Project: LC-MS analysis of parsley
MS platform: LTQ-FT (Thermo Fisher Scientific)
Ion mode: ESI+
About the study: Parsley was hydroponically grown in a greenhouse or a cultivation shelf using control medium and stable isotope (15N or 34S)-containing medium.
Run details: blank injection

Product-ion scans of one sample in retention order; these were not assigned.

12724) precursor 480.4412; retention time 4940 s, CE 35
x: [463.4028, 461.6822, 439.3063, 434.2191, 422.3076, 420.1942, 392.4407, 366.3740, 169.0690, 140.9359]
ab: [89, 100, 50, 47, 42, 82, 51, 30, 32, 43]

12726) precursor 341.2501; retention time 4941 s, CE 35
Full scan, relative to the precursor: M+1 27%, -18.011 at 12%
x: [323.1774, 247.2625, 135.0811]
ab: [100, 5, 5]

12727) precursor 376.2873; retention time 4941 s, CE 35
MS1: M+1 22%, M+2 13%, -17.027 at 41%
x: [359.0650, 358.4080, 345.1352, 341.2896, 340.1797, 320.1627, 319.3189, 281.0752, 223.1667, 204.1591]
ab: [79, 93, 18, 27, 21, 100, 31, 17, 15, 21]

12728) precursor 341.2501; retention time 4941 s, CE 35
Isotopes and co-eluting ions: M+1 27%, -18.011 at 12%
x: [325.2787, 307.2105]
ab: [100, 8]

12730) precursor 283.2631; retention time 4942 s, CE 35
x: [266.7645, 265.1395, 247.1117, 164.9963, 149.0475, 135.1453, 121.0722, 108.9890, 96.9710, 95.0090]
ab: [10, 100, 32, 9, 7, 9, 7, 16, 7, 24]

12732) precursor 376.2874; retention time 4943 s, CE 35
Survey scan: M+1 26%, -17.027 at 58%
x: [359.0653, 357.8750, 356.3185, 340.8400, 322.3851, 320.1605, 319.1292, 297.0199, 269.0624, 249.1394]
ab: [100, 29, 16, 32, 12, 77, 86, 12, 16, 12]

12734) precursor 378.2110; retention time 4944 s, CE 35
x: [360.8736, 360.0291, 347.0682, 332.0695, 318.3401, 280.9981, 258.9563, 248.1580, 237.9757, 110.0258]
ab: [71, 100, 18, 14, 37, 14, 19, 14, 19, 17]

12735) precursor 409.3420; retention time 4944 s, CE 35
x: [392.3622, 391.3715, 374.3429, 357.3759, 356.3744, 351.1309, 349.3399, 339.2239, 321.2812]
ab: [77, 96, 100, 10, 40, 9, 4, 12, 5]

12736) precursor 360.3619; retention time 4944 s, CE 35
x: [342.1908, 268.2851]
ab: [12, 100]

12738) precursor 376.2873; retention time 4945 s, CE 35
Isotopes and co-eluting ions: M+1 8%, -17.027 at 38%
x: [372.2686, 359.1163, 358.0926, 349.2534, 340.9657, 327.3325, 320.1226, 271.9299, 225.0843, 162.9669]
ab: [19, 27, 100, 16, 27, 20, 76, 13, 14, 13]

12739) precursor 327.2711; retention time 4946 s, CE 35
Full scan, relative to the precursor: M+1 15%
x: [311.1755, 297.2620, 293.2075, 255.1491, 252.9215, 250.8760, 183.0206, 176.8046, 175.0029, 98.9152]
ab: [100, 10, 6, 18, 37, 25, 6, 7, 5, 5]

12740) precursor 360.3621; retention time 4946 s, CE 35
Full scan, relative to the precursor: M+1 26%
x: [342.2945, 268.2804]
ab: [8, 100]

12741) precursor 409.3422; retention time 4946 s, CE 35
x: [392.3077, 391.3927, 390.7595, 375.3856, 374.3437, 357.4353, 356.3280, 351.3051, 349.4088, 339.2869]
ab: [75, 95, 6, 5, 100, 10, 46, 6, 4, 9]

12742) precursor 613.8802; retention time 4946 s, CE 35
x: [596.3674, 595.2343, 578.3976, 577.6288, 553.2285, 539.1994, 525.1703, 483.3225, 369.2684, 294.1545]
ab: [91, 74, 74, 52, 98, 42, 100, 43, 40, 45]

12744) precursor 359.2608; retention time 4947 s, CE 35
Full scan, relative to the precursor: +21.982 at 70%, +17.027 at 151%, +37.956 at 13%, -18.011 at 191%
x: [342.0301, 341.0967, 323.0582, 315.1407, 313.3166, 265.1595, 247.3079]
ab: [5, 100, 7, 7, 6, 11, 5]

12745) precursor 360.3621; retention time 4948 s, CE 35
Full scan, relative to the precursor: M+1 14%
x: [351.3740, 343.2304, 342.3794, 325.0350, 324.2687, 310.7957, 282.8469, 272.2403, 252.1465, 116.0914]
ab: [15, 8, 100, 15, 38, 6, 8, 6, 6, 7]

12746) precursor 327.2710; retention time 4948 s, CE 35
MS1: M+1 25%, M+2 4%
x: [312.1489, 311.1636, 297.2216, 293.1546, 283.2141, 255.1353, 253.0154, 250.9383, 181.0094, 174.9189]
ab: [6, 100, 6, 6, 6, 11, 50, 18, 7, 10]

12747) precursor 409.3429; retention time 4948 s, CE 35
x: [392.3757, 391.3495, 375.3238, 374.3198, 357.3575, 356.3383, 349.1948, 339.2759, 237.1402]
ab: [72, 87, 5, 100, 19, 54, 6, 14, 4]

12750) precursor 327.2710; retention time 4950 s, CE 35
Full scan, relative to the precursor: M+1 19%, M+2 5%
x: [311.3168, 310.7081, 293.2556, 255.1456, 252.9564, 250.8818, 196.9886, 181.1177, 174.9142, 123.0671]
ab: [100, 8, 8, 15, 46, 27, 5, 9, 10, 6]

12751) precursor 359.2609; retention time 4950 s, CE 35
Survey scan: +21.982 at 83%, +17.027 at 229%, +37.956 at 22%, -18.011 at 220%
x: [341.2798, 340.3607, 327.2310, 323.2039, 265.1974, 251.2527, 247.2245, 196.9785]
ab: [100, 7, 6, 6, 12, 10, 9, 5]

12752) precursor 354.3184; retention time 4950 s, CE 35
x: [337.1016, 336.2640, 331.0486, 313.1300]
ab: [7, 73, 41, 100]

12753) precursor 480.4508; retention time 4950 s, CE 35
x: [463.4872, 462.3566, 444.6927, 439.0356, 426.4951, 424.6530, 422.3018, 417.3586, 349.4228, 293.3501]
ab: [46, 100, 25, 40, 18, 22, 20, 19, 23, 32]

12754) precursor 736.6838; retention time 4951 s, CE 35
x: [719.1292, 718.3226, 700.0159, 662.7055, 660.0760, 649.1313, 616.3485, 604.1900, 444.2608, 418.4062]
ab: [100, 70, 32, 34, 27, 57, 38, 55, 28, 26]

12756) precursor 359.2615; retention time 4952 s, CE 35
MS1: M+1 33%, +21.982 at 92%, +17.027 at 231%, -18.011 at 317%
x: [341.3483, 340.7221, 323.1975, 265.0992, 251.2039]
ab: [100, 21, 6, 9, 12]

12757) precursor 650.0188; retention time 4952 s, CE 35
x: [631.3836, 615.3827, 575.3677, 535.2226, 518.5338, 509.4865, 490.9934, 462.3584, 361.3784, 307.2646]
ab: [100, 25, 83, 26, 25, 37, 37, 29, 31, 24]

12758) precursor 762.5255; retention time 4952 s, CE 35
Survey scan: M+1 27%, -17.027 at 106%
x: [744.7398, 744.1210, 675.2386, 669.0045, 601.9451, 522.0102, 431.1903, 401.3344, 279.1912, 220.2560]
ab: [39, 100, 31, 44, 40, 35, 28, 25, 28, 30]

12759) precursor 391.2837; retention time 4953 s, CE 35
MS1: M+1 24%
x: [375.1628, 374.2965, 356.8178, 355.7914, 334.2566, 280.0906, 279.3428, 166.9341, 149.9624, 149.0325]
ab: [28, 78, 17, 11, 32, 19, 35, 17, 76, 100]

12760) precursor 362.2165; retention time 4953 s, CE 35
x: [353.2011, 345.0577, 344.1675, 320.1568, 278.2174, 274.1486, 270.2654, 268.2547, 184.9998, 168.8079]
ab: [16, 26, 43, 14, 14, 17, 43, 100, 18, 29]

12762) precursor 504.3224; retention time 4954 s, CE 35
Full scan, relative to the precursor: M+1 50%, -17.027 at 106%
x: [487.3238]
ab: [100]

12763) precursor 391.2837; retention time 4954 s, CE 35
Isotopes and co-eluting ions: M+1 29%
x: [375.0629, 374.1777, 357.2350, 297.8087, 280.0325, 258.7118, 233.2419, 167.1172, 149.8863, 149.0359]
ab: [32, 100, 37, 17, 29, 14, 17, 29, 29, 100]

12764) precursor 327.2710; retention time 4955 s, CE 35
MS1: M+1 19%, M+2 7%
x: [311.1552, 310.1811, 292.2763, 282.1039, 250.2481, 228.0711, 214.0256]
ab: [7, 100, 7, 7, 7, 4, 9]

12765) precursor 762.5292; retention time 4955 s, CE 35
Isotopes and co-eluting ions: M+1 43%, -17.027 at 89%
x: [748.6094, 745.6093, 716.5110, 709.2663, 693.0504, 531.5706, 518.3435, 500.0503, 496.9976, 437.2932]
ab: [100, 79, 58, 94, 42, 71, 41, 83, 53, 92]

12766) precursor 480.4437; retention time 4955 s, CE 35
x: [462.3537, 445.0645, 434.1649, 420.4356, 394.4015, 379.1310, 297.2249, 295.1922, 292.8470, 178.9828]
ab: [100, 57, 44, 42, 26, 25, 31, 24, 37, 38]

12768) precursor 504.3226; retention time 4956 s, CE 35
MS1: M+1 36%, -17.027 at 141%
x: [487.0298]
ab: [100]

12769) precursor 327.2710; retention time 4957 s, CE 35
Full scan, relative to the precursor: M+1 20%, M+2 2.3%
x: [311.1668, 310.1653, 292.2224, 282.1489, 129.0128]
ab: [12, 100, 9, 4, 4]

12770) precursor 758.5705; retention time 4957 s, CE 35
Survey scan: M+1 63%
x: [740.4179, 723.2242, 705.5896, 699.3359, 692.9709, 464.4316, 445.2861, 406.9012, 340.8850, 281.0760]
ab: [100, 49, 90, 63, 64, 50, 51, 74, 69, 65]

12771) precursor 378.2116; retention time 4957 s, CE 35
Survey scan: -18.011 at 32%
x: [361.0512, 360.3144, 350.4002, 342.2931, 337.4002, 294.0822, 289.2109, 284.2825, 193.0815, 123.1668]
ab: [16, 100, 21, 12, 22, 17, 19, 17, 11, 15]

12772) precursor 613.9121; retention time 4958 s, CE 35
x: [596.2419, 578.5743, 553.4559, 529.0159, 409.4977, 394.2803, 353.3033, 325.0865, 323.3850, 309.1868]
ab: [89, 100, 47, 56, 40, 43, 86, 45, 44, 47]

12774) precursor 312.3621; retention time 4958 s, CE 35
x: [295.2683, 294.2434, 284.3439, 270.8350, 266.3199, 252.2965, 238.1779, 211.9948, 182.0555, 143.8813]
ab: [37, 100, 13, 16, 12, 9, 12, 9, 10, 8]

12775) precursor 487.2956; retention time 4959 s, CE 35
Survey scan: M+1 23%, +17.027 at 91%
x: [431.2265, 375.3053]
ab: [100, 33]

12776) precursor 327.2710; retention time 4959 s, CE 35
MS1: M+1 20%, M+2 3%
x: [311.1042, 310.1240, 296.8165, 292.1881, 250.2418, 249.1187, 228.2387]
ab: [10, 100, 6, 6, 4, 5, 4]

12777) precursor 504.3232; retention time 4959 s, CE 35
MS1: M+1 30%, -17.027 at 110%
x: [487.1600]
ab: [100]

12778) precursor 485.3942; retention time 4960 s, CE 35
x: [467.3354, 455.1358, 397.0159, 385.1978, 369.2387, 367.0119, 325.2848, 295.0920, 281.3478, 240.8185]
ab: [100, 14, 9, 12, 16, 10, 11, 12, 9, 9]

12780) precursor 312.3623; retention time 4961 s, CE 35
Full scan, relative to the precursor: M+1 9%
x: [295.2366, 294.2519, 283.3438, 277.0084, 276.1538, 266.1839, 253.3165, 226.0859, 196.0193, 155.1129]
ab: [27, 100, 8, 8, 23, 25, 9, 11, 7, 10]

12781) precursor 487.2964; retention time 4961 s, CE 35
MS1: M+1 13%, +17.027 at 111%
x: [431.1488, 375.2129]
ab: [100, 41]

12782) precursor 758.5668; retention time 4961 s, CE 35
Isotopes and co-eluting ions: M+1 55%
x: [740.4528, 722.2966, 711.8859, 698.8483, 696.3996, 677.5280, 562.5728, 496.4708, 454.0694, 349.2351]
ab: [87, 100, 44, 38, 49, 34, 34, 50, 36, 35]

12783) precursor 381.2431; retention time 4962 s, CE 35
x: [363.2867, 345.1228, 321.2447, 293.2719]
ab: [100, 5, 8, 7]

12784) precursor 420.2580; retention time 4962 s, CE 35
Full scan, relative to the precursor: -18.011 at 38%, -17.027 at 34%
x: [403.2625, 402.2126, 401.2294, 385.0114, 369.0995, 367.2325, 364.2281, 360.3927, 309.2458, 274.7555]
ab: [34, 100, 27, 29, 19, 17, 16, 20, 16, 16]

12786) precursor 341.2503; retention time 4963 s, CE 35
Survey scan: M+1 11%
x: [323.2371, 247.2311, 135.1209]
ab: [100, 7, 5]

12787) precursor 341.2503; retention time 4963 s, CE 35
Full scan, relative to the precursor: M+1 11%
x: [325.2541, 324.2646, 307.2536]
ab: [100, 7, 8]

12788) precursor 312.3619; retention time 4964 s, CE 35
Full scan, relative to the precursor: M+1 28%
x: [312.3614, 299.2285, 295.1904, 294.1370, 284.2312, 276.8847, 239.0523, 214.0248, 186.1992, 105.0347]
ab: [100, 7, 17, 77, 10, 8, 8, 6, 6, 7]

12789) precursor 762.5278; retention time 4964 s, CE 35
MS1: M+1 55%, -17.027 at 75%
x: [726.0730, 709.5408, 708.9089, 702.7675, 644.5295, 635.5031, 573.5772, 513.6141, 488.1954, 381.9747]
ab: [59, 41, 48, 43, 47, 50, 51, 100, 48, 47]

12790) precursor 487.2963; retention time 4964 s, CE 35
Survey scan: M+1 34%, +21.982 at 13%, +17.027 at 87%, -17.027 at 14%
x: [469.2137, 431.1301, 375.2189]
ab: [7, 100, 46]

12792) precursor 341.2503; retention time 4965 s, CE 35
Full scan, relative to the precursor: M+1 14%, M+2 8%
x: [323.2839, 247.2247]
ab: [100, 6]

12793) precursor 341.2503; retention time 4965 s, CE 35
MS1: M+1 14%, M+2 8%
x: [325.2266, 307.2571]
ab: [100, 7]

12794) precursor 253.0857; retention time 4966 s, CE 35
x: [238.1500, 235.1290, 224.9921, 217.1954, 211.0328, 197.0916, 195.1258, 167.0442, 151.0349, 128.9837]
ab: [18, 52, 13, 11, 13, 21, 12, 12, 100, 15]

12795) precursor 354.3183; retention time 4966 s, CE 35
x: [337.2373, 336.3142, 331.0581, 313.2376, 295.3448]
ab: [5, 100, 38, 100, 5]

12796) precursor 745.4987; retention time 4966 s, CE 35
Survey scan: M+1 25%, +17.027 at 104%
x: [730.8583, 727.6613, 687.3398, 670.7901, 604.5322, 559.1083, 557.5640, 487.4869, 438.8315, 249.0046]
ab: [50, 100, 55, 38, 58, 26, 36, 37, 42, 26]

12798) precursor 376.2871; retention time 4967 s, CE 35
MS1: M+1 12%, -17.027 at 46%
x: [359.0346, 358.1591, 341.1228, 333.4048, 327.0838, 320.2894, 313.1631, 264.1941, 165.0035, 122.9524]
ab: [26, 73, 100, 21, 50, 55, 19, 18, 27, 19]

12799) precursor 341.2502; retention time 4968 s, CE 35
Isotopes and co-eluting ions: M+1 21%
x: [323.2561, 247.2116]
ab: [100, 5]

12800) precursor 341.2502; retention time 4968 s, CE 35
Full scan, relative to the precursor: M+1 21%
x: [325.1997, 307.1366]
ab: [100, 7]

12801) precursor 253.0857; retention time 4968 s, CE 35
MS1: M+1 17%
x: [238.0611, 235.0159, 225.0994, 217.0986, 197.0916, 195.0227, 193.1486, 176.9935, 150.9583, 129.0051]
ab: [17, 37, 20, 9, 13, 10, 9, 9, 100, 8]

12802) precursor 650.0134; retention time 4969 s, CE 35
x: [632.3369, 631.2097, 603.6163, 543.2907, 527.1496, 448.1166, 443.4158, 437.1417, 361.1559, 335.3457]
ab: [54, 100, 21, 22, 23, 27, 23, 23, 34, 31]

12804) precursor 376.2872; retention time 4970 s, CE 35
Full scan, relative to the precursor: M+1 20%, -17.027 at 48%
x: [359.2172, 358.3081, 344.9871, 341.1424, 330.0820, 327.1653, 320.2582, 263.9994, 236.1578, 155.1745]
ab: [82, 100, 14, 51, 22, 17, 14, 12, 21, 12]

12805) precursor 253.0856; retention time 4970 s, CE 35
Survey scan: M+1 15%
x: [238.1763, 235.1282, 234.2092, 225.1190, 217.1501, 207.0194, 198.9766, 197.1540, 195.0001, 151.0508]
ab: [12, 40, 10, 26, 13, 14, 7, 20, 17, 100]

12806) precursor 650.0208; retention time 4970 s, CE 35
x: [632.5621, 631.3896, 617.7031, 575.2258, 561.1846, 489.3167, 429.0354, 421.2839, 195.1669, 189.1301]
ab: [38, 100, 41, 20, 19, 29, 29, 20, 20, 22]

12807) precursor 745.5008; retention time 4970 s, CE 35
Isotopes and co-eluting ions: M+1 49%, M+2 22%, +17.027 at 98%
x: [726.8790, 709.6652, 644.3317, 573.5989, 539.4371, 491.3640, 477.1596, 406.1210, 335.8434, 313.9869]
ab: [39, 40, 23, 100, 31, 30, 30, 26, 29, 33]

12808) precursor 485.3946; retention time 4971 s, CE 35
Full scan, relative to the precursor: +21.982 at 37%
x: [468.4684, 467.3250, 425.2205, 341.3179, 325.2910, 311.1336, 298.2557, 297.0647, 279.1615, 237.2861]
ab: [11, 100, 10, 6, 9, 8, 13, 9, 8, 5]

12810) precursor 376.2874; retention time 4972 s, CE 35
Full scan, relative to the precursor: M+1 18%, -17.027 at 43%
x: [359.1174, 358.3943, 341.1328, 320.1472, 318.1623, 316.1246, 290.2482, 170.9752, 151.0826, 110.9836]
ab: [53, 74, 37, 100, 25, 14, 17, 18, 17, 14]

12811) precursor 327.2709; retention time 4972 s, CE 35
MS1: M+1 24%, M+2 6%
x: [312.0199, 311.1548, 297.1404, 293.3652, 255.2598, 252.9433, 250.9728, 183.0424, 174.9376, 137.0751]
ab: [8, 100, 9, 8, 17, 57, 18, 8, 9, 7]

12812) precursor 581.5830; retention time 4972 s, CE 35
x: [563.6989, 562.7617, 545.3806, 521.5423, 507.5135, 450.6794, 391.3856, 351.1800, 329.2657, 319.1507]
ab: [100, 82, 47, 44, 34, 32, 35, 42, 33, 37]

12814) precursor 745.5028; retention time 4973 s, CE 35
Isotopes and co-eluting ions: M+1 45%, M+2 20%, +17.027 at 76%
x: [727.6758, 699.5300, 652.9749, 641.0242, 615.3965, 581.3065, 553.3834, 483.4995, 455.1782, 339.3875]
ab: [100, 31, 47, 28, 58, 33, 30, 31, 34, 54]

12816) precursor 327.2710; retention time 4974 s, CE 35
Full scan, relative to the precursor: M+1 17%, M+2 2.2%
x: [312.3043, 311.1066, 293.2244, 255.0906, 252.9821, 250.9673, 197.0687, 180.8804, 177.0574, 174.9157]
ab: [7, 100, 6, 10, 57, 25, 5, 5, 4, 8]

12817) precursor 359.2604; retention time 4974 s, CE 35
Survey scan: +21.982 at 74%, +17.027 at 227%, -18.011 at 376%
x: [341.1615, 300.9882, 265.2656, 257.0858, 251.3100, 135.0949]
ab: [100, 5, 8, 4, 21, 5]

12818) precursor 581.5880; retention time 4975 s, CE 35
x: [564.8265, 563.9342, 563.2036, 544.6443, 535.7664, 521.3075, 493.5285, 391.3512, 379.3132, 341.3105]
ab: [27, 27, 100, 27, 27, 60, 34, 48, 29, 31]

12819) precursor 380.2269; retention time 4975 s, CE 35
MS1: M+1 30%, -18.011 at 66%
x: [363.2433, 362.2768, 355.1883, 339.2281, 334.2154, 320.1761, 306.3428, 301.2016, 292.2752, 236.1846]
ab: [33, 100, 10, 13, 16, 14, 16, 13, 8, 7]

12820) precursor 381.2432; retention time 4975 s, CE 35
x: [363.3271, 345.2504, 340.1483, 335.3352, 323.0930, 321.1832]
ab: [100, 9, 6, 5, 8, 8]

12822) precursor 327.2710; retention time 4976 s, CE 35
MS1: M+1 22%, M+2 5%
x: [311.3207, 310.7203, 287.9629, 283.2269, 255.1341, 252.9509, 250.9414, 229.1286, 174.8854, 137.0640]
ab: [100, 12, 8, 9, 13, 32, 17, 7, 8, 6]

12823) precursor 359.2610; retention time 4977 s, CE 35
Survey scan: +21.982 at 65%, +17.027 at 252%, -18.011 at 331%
x: [341.2473, 332.0799, 323.2002, 316.2470, 271.2076, 250.7517, 247.2171, 121.0583, 109.0429]
ab: [100, 4, 7, 6, 5, 4, 9, 5, 5]

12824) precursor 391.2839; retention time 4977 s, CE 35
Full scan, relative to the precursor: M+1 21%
x: [375.0274, 374.2741, 373.3319, 343.3148, 279.9630, 278.8896, 261.7115, 166.9979, 150.0661, 148.9646]
ab: [30, 35, 12, 11, 13, 28, 14, 17, 59, 100]

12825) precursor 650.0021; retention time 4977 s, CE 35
x: [632.0656, 631.2085, 593.5463, 575.4650, 561.4211, 517.1058, 505.3340, 399.3309, 210.1986, 193.0134]
ab: [80, 100, 45, 68, 34, 37, 45, 63, 40, 41]

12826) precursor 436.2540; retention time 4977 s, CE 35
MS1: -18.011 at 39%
x: [419.4815, 418.4302, 395.2369, 391.0859, 385.1177, 376.3543, 374.2260, 364.2314, 266.2002, 152.1933]
ab: [18, 100, 14, 8, 17, 9, 8, 9, 9, 9]

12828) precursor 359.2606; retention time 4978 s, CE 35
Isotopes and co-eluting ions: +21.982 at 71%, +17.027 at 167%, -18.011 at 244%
x: [341.3095, 323.3304, 265.1858, 251.1684, 134.9160]
ab: [100, 6, 12, 16, 6]

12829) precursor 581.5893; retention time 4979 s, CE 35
x: [564.9866, 563.2496, 503.5392, 435.2321, 423.4254, 395.2921, 393.2555, 351.4197, 349.3394, 323.1454]
ab: [27, 100, 37, 25, 22, 30, 28, 28, 27, 21]

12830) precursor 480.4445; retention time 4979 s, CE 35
x: [463.2927, 462.3304, 439.1028, 420.3316, 416.2948, 393.3368, 376.3677, 322.0860, 291.2296, 236.2529]
ab: [100, 96, 33, 34, 34, 36, 34, 42, 40, 40]

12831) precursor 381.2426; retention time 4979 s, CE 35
x: [363.3694, 362.7047, 323.1498, 321.0010, 293.3149]
ab: [100, 4, 10, 4, 10]

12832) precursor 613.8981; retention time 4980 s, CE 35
x: [596.3105, 595.1308, 553.2732, 539.1120, 525.3604, 310.9837, 309.1777, 297.1554, 283.1456, 281.2814]
ab: [48, 83, 100, 23, 38, 23, 35, 22, 24, 41]

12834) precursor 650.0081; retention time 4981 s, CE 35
x: [633.0839, 632.4572, 631.3748, 613.6346, 593.6981, 591.2718, 589.6008, 561.5602, 523.0809, 519.1954]
ab: [22, 34, 100, 24, 24, 33, 22, 24, 19, 35]

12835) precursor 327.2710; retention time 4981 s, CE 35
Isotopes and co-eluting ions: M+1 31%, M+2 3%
x: [311.2209, 310.2016, 250.2991, 228.1769]
ab: [6, 100, 7, 4]

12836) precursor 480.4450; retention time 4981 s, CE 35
x: [463.2526, 462.4510, 449.1244, 445.1315, 444.2036, 434.3451, 407.2796, 379.4113, 350.0844, 348.2595]
ab: [21, 100, 13, 10, 9, 24, 15, 10, 19, 10]

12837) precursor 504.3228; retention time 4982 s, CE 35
x: [487.2004, 486.3748]
ab: [100, 10]

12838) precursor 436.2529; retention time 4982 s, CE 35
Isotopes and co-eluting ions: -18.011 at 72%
x: [430.1669, 419.2253, 418.2985, 395.2661, 384.8003, 383.2870, 377.8579, 376.3210, 347.0111, 126.9357]
ab: [8, 9, 100, 21, 12, 9, 7, 10, 9, 7]

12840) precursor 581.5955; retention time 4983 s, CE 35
x: [563.3568, 547.1721, 537.3935, 535.3658, 521.3133, 507.3019, 451.2212, 365.1638, 297.3458, 279.2312]
ab: [100, 36, 47, 39, 84, 44, 36, 38, 34, 48]

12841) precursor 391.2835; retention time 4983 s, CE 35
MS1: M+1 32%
x: [383.1889, 375.1783, 374.4181, 332.3220, 279.9668, 213.1679, 167.8889, 166.9054, 149.9951, 148.9052]
ab: [9, 20, 30, 7, 17, 8, 8, 8, 37, 100]

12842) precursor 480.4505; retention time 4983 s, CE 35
x: [462.6906, 444.8484, 420.3994, 391.9969, 352.7763, 351.1196, 337.1603, 309.2544, 227.0420, 196.8713]
ab: [100, 17, 65, 24, 33, 16, 16, 24, 22, 17]

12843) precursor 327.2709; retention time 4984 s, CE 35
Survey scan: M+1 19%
x: [311.2481, 310.1818, 282.1728, 228.2682, 214.1808]
ab: [7, 100, 5, 5, 6]

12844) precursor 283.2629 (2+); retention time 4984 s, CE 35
x: [267.1202, 265.2908, 247.2914, 177.0244, 149.1712, 135.1185, 121.0682, 109.0181, 94.9823, 92.9530]
ab: [13, 100, 30, 9, 15, 22, 27, 28, 12, 8]

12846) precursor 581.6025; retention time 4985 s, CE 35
x: [564.0472, 563.1212, 546.1332, 537.1604, 521.3427, 519.2269, 475.1739, 423.3770, 349.2482, 295.2998]
ab: [34, 100, 20, 18, 48, 24, 18, 25, 18, 19]

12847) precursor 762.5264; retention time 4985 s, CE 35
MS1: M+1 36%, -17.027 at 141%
x: [744.8629, 743.7930, 726.6119, 716.5549, 642.2990, 615.6819, 575.4966, 531.2678, 393.2421, 370.7130]
ab: [100, 29, 67, 28, 34, 31, 29, 25, 62, 47]

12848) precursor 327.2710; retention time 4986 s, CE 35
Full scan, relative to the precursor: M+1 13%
x: [311.0405, 310.1306, 292.2269, 282.2685, 250.2171, 214.0546]
ab: [10, 100, 5, 4, 5, 5]
